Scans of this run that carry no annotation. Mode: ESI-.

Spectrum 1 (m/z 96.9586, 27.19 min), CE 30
   mass/charge       Relative
-----------------------------
       96.9584            100
       79.9557              3
       78.9575             40
       72.9142              1

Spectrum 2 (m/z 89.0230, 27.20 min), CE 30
   mass/charge       Relative
-----------------------------
       89.0234            100
       77.0463              8
       72.9917             16
       60.9916             24
       59.0125             11
       58.0501              7

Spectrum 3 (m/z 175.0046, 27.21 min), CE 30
   mass/charge       Relative
-----------------------------
      146.9595            100
      146.0259             35
      145.0288             18
      132.0338              4
      130.9430              7
      118.9646              7
      117.0342              3
      101.0038             37
      100.0069             19
       75.0069              5
       72.9918             12

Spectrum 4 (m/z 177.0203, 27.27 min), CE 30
   mass/charge       Relative
-----------------------------
      177.0200              8
      175.0039             19
      147.9631              2
      147.0286              2
      146.0258             37
      141.8673              5
      134.0247              3
      133.0307             15
      131.0152              6
      113.0008              3
      101.0036            100
      100.0076             14
       78.9574              5

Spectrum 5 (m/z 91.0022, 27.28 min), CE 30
   mass/charge       Relative
-----------------------------
       72.9917             85
       71.9316            100
       52.3341             47

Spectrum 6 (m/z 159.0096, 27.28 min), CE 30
   mass/charge       Relative
-----------------------------
      159.0103            100
      139.8426              1
      130.9824              6
      121.9745              1
      115.0191              1
      102.9879              1
      101.0037             17
      100.0076              4
       78.9734              1
       75.0075              1
       69.0547              1
       57.0333              1
       51.9470              1

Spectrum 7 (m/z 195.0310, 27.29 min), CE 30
   mass/charge       Relative
-----------------------------
      193.0154              3
      190.9991              3
      160.8404            100
      158.8450              2
      130.9913              6
      116.9994              3
       89.0035              7
       75.0075              3
       61.0087              3

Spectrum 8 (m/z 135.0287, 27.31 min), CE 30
   mass/charge       Relative
-----------------------------
      135.0296            100
       87.0075             66
       75.0075             95

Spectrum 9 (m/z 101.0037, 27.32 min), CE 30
   mass/charge       Relative
-----------------------------
      101.0035            100
       97.7190             11
       71.3032             12
       69.6264              6
       67.2328              6
       65.1561              6
       57.0329              8
       53.8133              6
       51.5775              6

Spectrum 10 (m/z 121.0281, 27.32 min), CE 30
   mass/charge       Relative
-----------------------------
      121.0282            100
      105.5580              3
       97.7172              3
       92.6800              3
       75.2905              3
       71.6558              4
       67.3003              3
       67.0814              3
       63.6632              3

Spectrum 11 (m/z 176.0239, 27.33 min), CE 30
   mass/charge       Relative
-----------------------------
      174.0091              4
      146.9594             37
      146.0259             72
      145.0300             10
      133.0295             14
      132.0338              5
      131.0149             11
      118.9648              5
      117.0354              4
      101.0037            100
      100.0078             29
       78.9574              5
       75.0075              6
       72.9918              8

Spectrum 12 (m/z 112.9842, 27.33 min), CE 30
   mass/charge       Relative
-----------------------------
      112.9849              5
       68.9943            100

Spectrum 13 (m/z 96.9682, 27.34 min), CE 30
   mass/charge       Relative
-----------------------------
       79.9557              6
       78.9575            100

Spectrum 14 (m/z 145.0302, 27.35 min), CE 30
   mass/charge       Relative
-----------------------------
      145.0302            100
      142.0599              6
      101.0036             23
       91.9865              7
       87.9582              6
       87.0245             24

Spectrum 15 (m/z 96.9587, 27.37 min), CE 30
   mass/charge       Relative
-----------------------------
       96.9584            100
       79.9557              4
       78.9575             42

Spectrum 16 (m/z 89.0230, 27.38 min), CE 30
   mass/charge       Relative
-----------------------------
       89.0232            100
       87.0075              7
       72.9917             11
       60.9916             17
       59.0125              9

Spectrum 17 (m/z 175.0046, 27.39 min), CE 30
   mass/charge       Relative
-----------------------------
      146.9594            100
      146.0259             39
      145.0287             14
      132.0338              4
      130.9428             10
      118.9652              7
      117.0354              3
      101.0037             39
      100.0078             19
       75.0075              6
       72.9917             14

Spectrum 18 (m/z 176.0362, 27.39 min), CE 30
   mass/charge       Relative
-----------------------------
      176.0342              8
      174.0086              7
      147.9648              3
      146.9612             12
      146.0258             69
      145.0285              4
      133.0306             16
      132.0338              3
      131.0151              8
      130.0181              2
      101.0036            100
      100.0077             26
       92.9939              3
       78.9574              4
       75.0075              4
       72.9917              5

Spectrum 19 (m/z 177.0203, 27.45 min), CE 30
   mass/charge       Relative
-----------------------------
      177.0196             10
      175.0039             19
      146.0258             39
      141.8675              8
      134.0261              2
      133.0294             16
      131.0151              7
      113.0008              3
      101.0037            100
      100.0079             14
       92.9947              5
       78.9574              5

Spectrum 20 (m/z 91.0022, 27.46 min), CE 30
   mass/charge       Relative
-----------------------------
       86.0880             51
       77.9791             49
       77.4650             56
       76.8000             57
       71.9333            100
       62.1611             52

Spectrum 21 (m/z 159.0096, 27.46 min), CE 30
   mass/charge       Relative
-----------------------------
      159.0103            100
      130.9825              6
      127.9699              1
      116.0023              1
      114.9875              1
      108.1208              1
      101.0037             16
      100.0078              6
       97.0645              1
       67.0944              1

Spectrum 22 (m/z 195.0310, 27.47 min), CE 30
   mass/charge       Relative
-----------------------------
      193.0154              3
      190.9991              3
      160.8404            100
      158.8450              3
      130.9910              6
      116.9982              3
       89.0035              7
       61.0087              3

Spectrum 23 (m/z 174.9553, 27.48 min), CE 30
   mass/charge       Relative
-----------------------------
      146.9595            100
      146.0258             27
      145.0287             20
      132.0338              3
      130.9427              5
      118.9649             10
      117.0354              3
      101.0037             40
      100.0079             20
       75.0073              8
       72.9917             18

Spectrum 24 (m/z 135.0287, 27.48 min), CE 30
   mass/charge       Relative
-----------------------------
      135.0296             57
       85.9972             45
       76.0616             39
       75.0075            100
       72.9136             41

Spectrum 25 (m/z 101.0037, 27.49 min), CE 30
   mass/charge       Relative
-----------------------------
      101.0037            100
       97.7199             11
       96.2604              7
       89.0361              7
       71.3050             15
       67.6499              7
       51.1054              7

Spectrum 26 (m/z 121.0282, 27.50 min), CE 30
   mass/charge       Relative
-----------------------------
      121.0281            100
      110.9753              3
       83.2019              3
       71.6558              5
       69.6838              3
       62.1699              2
       62.0358              3

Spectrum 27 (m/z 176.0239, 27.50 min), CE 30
   mass/charge       Relative
-----------------------------
      174.0070              5
      158.9248              3
      147.9631              3
      146.9595             43
      146.0260             77
      145.0287             13
      133.0295             13
      132.0338              5
      131.0136             10
      118.9648              3
      117.0342              3
      112.9997              3
      101.0037            100
      100.0079             30
       92.9947              2
       78.9574              5
       75.0075              3
       72.9917              8

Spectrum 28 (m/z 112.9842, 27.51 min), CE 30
   mass/charge       Relative
-----------------------------
      112.9839              5
       68.9943            100

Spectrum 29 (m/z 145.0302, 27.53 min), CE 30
   mass/charge       Relative
-----------------------------
      145.0300            100
      138.8829              7
      101.0036             26
       87.0245             29
       68.9519              6

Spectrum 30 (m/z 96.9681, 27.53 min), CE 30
   mass/charge       Relative
-----------------------------
       79.9559             11
       78.9575            100

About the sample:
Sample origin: Homo sapiens
Instrument: Agilent 6545 QTOF
Material: breast cancer cells
Strain: MDA-MB-231
Extract: 80% methanol
Genotype: control (empty vector)
This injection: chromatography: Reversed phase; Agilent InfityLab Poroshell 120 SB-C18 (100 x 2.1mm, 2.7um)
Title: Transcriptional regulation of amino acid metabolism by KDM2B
